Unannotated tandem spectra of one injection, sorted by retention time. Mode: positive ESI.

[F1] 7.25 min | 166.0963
80.951:4,81.041:3,83.060:4,84.961:4,85.040:3,106.041:3,107.060:3,108.045:4,124.088:100,125.074:6,149.081:15,150.065:4,151.013:3,160.981:3,166.100:61

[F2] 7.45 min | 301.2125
77.048:1,82.068:1,83.084:1,84.053:1,85.098:1,86.102:1,96.089:1,97.069:1,109.107:1,111.114:1,121.085:1,139.140:1,170.955:1,188.168:1,239.232:1,240.240:3,241.244:1,249.145:1,257.247:3,258.251:10,259.231:1,259.254:3,275.271:1,276.261:3,277.279:1,284.042:1,299.102:1,301.212:100

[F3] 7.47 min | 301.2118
82.071:6,86.108:8,103.076:9,109.102:6,111.110:4,119.078:4,126.133:4,133.103:5,140.114:4,154.942:5,172.037:5,177.119:4,209.116:5,211.143:4,230.080:5,240.246:10,241.241:4,242.857:5,251.126:5,252.935:6,257.248:10,258.164:10,258.252:51,259.257:5,275.258:6,276.262:18,283.184:4,301.211:100

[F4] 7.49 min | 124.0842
76.911:1,83.061:1,84.045:3,108.081:1,115.966:1,116.978:1,124.087:100

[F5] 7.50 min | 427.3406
85.029:6,89.069:10,101.059:7,120.090:14,121.105:9,123.044:6,123.083:7,152.992:8,164.991:7,197.083:6,233.164:6,240.208:7,243.077:9,255.115:6,280.092:7,281.840:7,291.094:10,312.154:6,343.256:6,354.187:7,365.216:7,393.188:6,407.105:7,408.211:6,425.211:15,425.299:9,425.757:9,427.340:100

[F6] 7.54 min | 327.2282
82.073:5,98.068:5,98.101:4,104.011:5,107.083:6,122.107:5,130.095:5,157.092:5,177.163:4,179.140:5,182.201:6,191.110:6,193.176:4,194.933:6,196.174:5,197.078:4,201.124:5,206.198:4,242.255:4,248.251:8,266.232:6,266.262:12,268.083:5,285.115:5,300.241:6,325.137:7,325.162:11,327.225:100

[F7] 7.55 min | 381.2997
80.948:5,123.042:4,123.079:3,123.117:3,131.001:3,136.110:3,142.982:6,144.001:4,145.007:3,153.022:4,167.015:4,174.990:6,185.014:3,189.006:6,191.003:6,199.017:3,201.009:3,203.021:8,223.096:3,236.103:6,241.100:3,253.069:6,338.340:6,339.176:6,341.184:3,357.189:7,359.184:7,381.297:100

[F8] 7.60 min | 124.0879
83.060:1,84.055:1,124.087:100

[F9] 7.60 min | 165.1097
79.944:5,84.044:7,107.061:16,121.965:4,124.087:100,125.067:8,125.093:16,148.088:10,149.074:8,165.111:30

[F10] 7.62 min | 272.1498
85.101:4,125.083:4,148.082:3,214.092:3,225.106:3,230.144:15,231.124:4,239.129:4,256.137:4,270.139:4,270.242:3,270.281:100,272.153:8

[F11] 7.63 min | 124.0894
83.061:2,124.087:100

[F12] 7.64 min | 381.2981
85.094:3,109.100:4,110.103:3,115.075:6,127.113:4,133.003:5,142.939:5,157.022:4,158.956:5,159.120:4,176.990:7,184.980:3,208.173:5,211.076:5,218.874:4,219.125:3,223.098:5,239.227:4,259.078:4,314.962:3,335.278:8,337.342:3,339.145:4,340.188:5,359.180:4,363.013:3,379.177:4,381.295:100

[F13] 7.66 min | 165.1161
83.061:6,84.039:6,120.082:7,123.053:6,123.090:7,124.086:100

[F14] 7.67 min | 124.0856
82.065:1,83.063:1,84.044:2,95.034:1,107.062:1,116.970:2,118.970:1,124.087:100

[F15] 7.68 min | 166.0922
84.043:3,107.060:11,120.076:6,123.068:4,124.088:99,125.066:4,125.088:6,126.068:5,148.066:5,148.084:13,149.087:5,150.066:4,151.940:6,152.849:4,166.096:100

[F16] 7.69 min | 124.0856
82.050:1,83.062:3,84.044:1,108.042:1,124.087:100

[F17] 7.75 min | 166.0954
83.058:3,84.032:2,84.947:3,84.983:3,93.068:3,107.065:3,120.081:2,124.086:86,125.082:6,125.989:4,126.977:4,148.089:14,149.076:4,166.098:100

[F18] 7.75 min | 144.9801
84.959:4,85.042:11,87.021:11,104.043:16,121.967:100,129.030:4,130.024:5,131.962:4,144.982:13

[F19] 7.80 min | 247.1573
78.020:9,108.044:8,124.088:100,125.091:8,148.084:5,167.082:5,190.019:7,190.076:5,247.159:7

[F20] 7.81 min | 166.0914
80.949:3,83.061:3,84.048:8,124.066:4,124.088:100,125.085:16,148.089:6,149.078:6,150.068:5

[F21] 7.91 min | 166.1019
81.035:4,83.060:4,108.066:3,119.975:4,121.961:2,123.052:3,123.089:3,124.065:3,124.087:99,124.148:4,125.071:13,125.089:10,126.095:3,148.086:5,166.101:100

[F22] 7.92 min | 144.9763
85.038:8,86.099:5,103.078:5,103.953:3,104.047:5,117.980:4,121.966:100,127.087:7,131.957:8,135.970:4

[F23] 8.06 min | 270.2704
83.085:27,97.100:26,100.083:30,116.053:28,118.966:20,132.989:28,133.982:22,161.071:33,168.038:22,170.111:20,172.065:27,191.969:24,192.947:40,196.100:23,196.131:30,226.239:32,230.143:100,236.120:27,268.128:29

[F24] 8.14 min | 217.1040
80.951:24,82.949:12,90.979:10,95.070:7,121.083:8,122.084:5,150.981:9,158.097:9,170.157:8,173.991:9,176.120:6,177.097:7,200.117:5,217.106:100

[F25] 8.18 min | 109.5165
88.506:29,90.502:22,97.010:100,99.514:26,106.014:72

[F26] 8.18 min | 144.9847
85.039:15,87.017:4,102.061:4,103.051:4,104.045:17,104.961:5,121.967:100,123.935:3,123.963:16,128.043:5,131.934:3,131.960:19,144.981:26

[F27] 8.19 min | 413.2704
80.952:6,110.109:4,111.096:5,112.118:7,114.102:4,132.986:4,133.100:4,140.070:4,147.008:5,151.077:4,166.092:5,190.024:3,206.158:4,208.015:7,216.916:4,218.928:3,226.953:4,239.918:8,265.885:3,301.146:7,302.821:4,302.946:4,310.316:6,326.260:5,378.054:4,411.230:4,411.310:5,413.274:100

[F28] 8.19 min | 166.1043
81.042:2,83.060:5,84.045:4,85.037:3,107.064:2,120.085:2,124.054:3,124.088:100,125.088:19,126.048:2,126.064:2,148.085:2,149.071:3,150.081:2

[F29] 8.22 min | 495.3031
87.045:7,124.897:5,126.024:10,147.008:4,185.076:4,188.103:4,196.057:5,203.135:7,212.052:7,212.242:5,235.229:5,252.878:10,262.242:4,275.923:4,279.250:4,284.789:4,293.012:4,326.988:4,342.780:4,351.185:4,374.245:6,380.810:7,406.745:5,423.331:5,446.715:6,468.410:4,493.482:4,495.305:100

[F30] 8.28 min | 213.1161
95.084:7,148.081:10,152.010:14,153.164:8,170.097:9,173.116:5,195.126:6,196.123:12,213.117:100

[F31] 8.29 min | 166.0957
80.949:1,81.044:1,83.065:2,84.038:3,84.066:2,85.042:3,107.064:1,108.008:2,123.054:2,124.056:1,124.088:52,125.077:6,131.011:2,148.091:2,149.082:3,150.087:3,166.099:100

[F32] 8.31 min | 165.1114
81.044:4,84.047:6,108.005:2,112.089:3,117.964:3,123.084:3,123.942:4,124.064:3,124.088:100,124.119:5,125.074:6,125.092:3,125.107:3,133.092:3,148.088:21,149.088:6

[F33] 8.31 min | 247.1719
107.059:8,107.965:5,124.036:7,124.088:100,125.091:14,162.908:3,165.111:7,173.082:3,175.099:4,184.896:4,188.123:4,189.115:3,204.155:4,205.124:4,206.142:3,247.169:22

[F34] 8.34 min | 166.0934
80.950:2,81.043:7,84.043:3,84.065:3,106.067:3,107.063:2,120.081:2,121.978:2,122.080:3,123.039:3,123.092:3,124.088:100,125.073:8,125.085:6,126.067:2,138.135:2,147.091:2,148.090:14,151.013:3

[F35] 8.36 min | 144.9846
85.041:6,87.022:2,101.963:3,104.046:17,117.982:5,121.966:100,122.970:2,123.968:9,131.963:7,144.982:22

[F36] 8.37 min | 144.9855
85.040:15,87.018:3,104.017:3,104.047:4,121.968:100,122.970:2,129.033:3,131.959:8,133.966:5,144.984:22

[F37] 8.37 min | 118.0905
76.935:47,94.943:33,100.112:100,101.061:33

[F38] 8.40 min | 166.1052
81.046:3,83.063:4,84.046:8,107.062:5,108.058:3,120.066:2,124.056:2,124.089:100,125.077:7,125.092:8,126.080:4,148.065:3,148.087:14,149.095:3,150.054:2

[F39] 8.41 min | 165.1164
80.947:10,83.064:4,84.045:4,107.060:19,109.073:4,118.970:5,122.099:3,124.050:6,124.089:100,124.116:3,125.070:3,125.086:3,126.075:3,136.120:5,137.116:3,138.064:3,148.051:2,148.089:9,165.114:70

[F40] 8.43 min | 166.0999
81.043:3,83.063:1,84.044:1,109.002:1,124.039:1,124.088:59,125.077:8,138.105:1,142.965:1,146.939:1,148.108:1,149.068:1,149.100:1,150.068:1,164.120:1,166.100:100

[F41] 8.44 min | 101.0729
83.086:11,99.002:5,101.072:100

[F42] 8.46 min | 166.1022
83.061:2,124.088:93,125.071:13,126.019:1,126.057:3,127.050:2,148.086:5,149.073:2,150.063:2,151.014:2,166.099:100

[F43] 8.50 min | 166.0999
81.040:2,83.061:2,84.041:3,108.006:2,108.061:1,108.076:2,120.079:5,122.085:2,123.082:2,124.087:60,125.074:7,147.073:1,148.086:11,149.092:2,150.064:2,166.098:100

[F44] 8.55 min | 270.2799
80.946:9,81.070:9,124.086:7,136.007:7,145.100:7,148.082:6,149.073:9,149.135:8,157.010:5,171.106:6,173.101:6,175.148:7,181.083:6,184.886:10,186.076:7,186.103:6,196.052:10,202.899:7,207.088:6,212.079:6,227.998:7,230.137:32,231.128:8,247.910:5,270.282:100

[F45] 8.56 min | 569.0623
117.091:41,133.084:50,140.065:35,171.995:31,182.159:41,195.189:49,200.040:41,216.927:34,239.984:41,242.850:31,245.186:41,247.836:35,267.174:35,282.276:100,284.304:49,313.194:43,331.994:31,337.096:37,417.311:43,436.954:41,467.922:40,504.679:49,505.266:32,517.895:54,548.345:35,553.403:43,567.142:47,567.232:35

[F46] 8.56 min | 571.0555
88.050:9,99.082:8,101.074:20,135.005:9,140.067:9,141.093:6,169.034:8,175.119:8,184.886:9,211.013:9,215.148:8,229.143:7,233.014:7,254.259:9,284.814:6,311.297:11,342.766:10,346.789:13,360.256:8,371.247:9,372.223:6,401.803:9,439.797:8,446.087:7,505.712:7,513.429:6,569.236:7,571.054:100

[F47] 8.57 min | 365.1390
90.975:12,99.118:5,133.105:4,140.067:5,152.011:6,158.960:3,184.895:4,196.165:5,198.097:4,198.864:3,213.003:3,226.951:4,251.084:3,252.878:5,279.116:2,281.906:4,287.930:6,320.878:6,336.077:3,352.951:5,363.152:5,363.368:4,365.136:100

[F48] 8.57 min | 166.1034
81.042:2,83.061:3,84.043:10,84.955:3,85.036:2,107.055:3,108.076:3,122.082:3,124.086:100,125.083:16,126.063:2,126.085:2,138.105:2,148.061:2,148.088:8,149.080:2

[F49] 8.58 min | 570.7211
81.034:10,107.963:6,117.089:13,118.094:7,123.043:6,169.030:7,175.130:7,186.124:6,215.140:16,234.185:7,247.768:7,273.187:10,282.293:6,286.862:7,302.199:6,305.871:6,320.066:6,338.098:6,389.253:14,424.731:6,485.757:8,505.338:8,526.806:6,567.510:7,568.354:6,568.416:11,568.591:7,570.720:100

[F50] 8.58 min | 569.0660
117.093:80,162.119:44,186.122:100,215.154:59,226.950:44,244.171:43,247.834:42,266.288:46,273.187:66,283.274:35,300.306:42,302.205:46,323.133:34,345.998:38,346.968:35,353.796:38,362.933:80,364.263:37,380.243:35,467.801:35,487.349:52,525.586:56,548.544:54,549.484:41,563.370:57,567.355:38,567.473:39

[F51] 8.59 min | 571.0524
81.030:10,102.100:4,117.093:6,147.117:4,186.125:8,188.997:4,215.152:7,233.172:5,244.176:8,258.086:4,263.952:4,265.130:6,273.193:8,296.102:4,372.916:4,379.668:4,439.027:4,466.289:4,503.874:5,535.605:4,541.419:6,563.134:5,563.374:5,568.895:4,571.052:100

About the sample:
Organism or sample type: Homo sapiens
MS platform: impact
Clinical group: healthy
Material: feces
Method: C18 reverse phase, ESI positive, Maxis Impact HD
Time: day 0
Extract: ethanol-water (9:1)
Title: Malawi Legume Study
MassIVE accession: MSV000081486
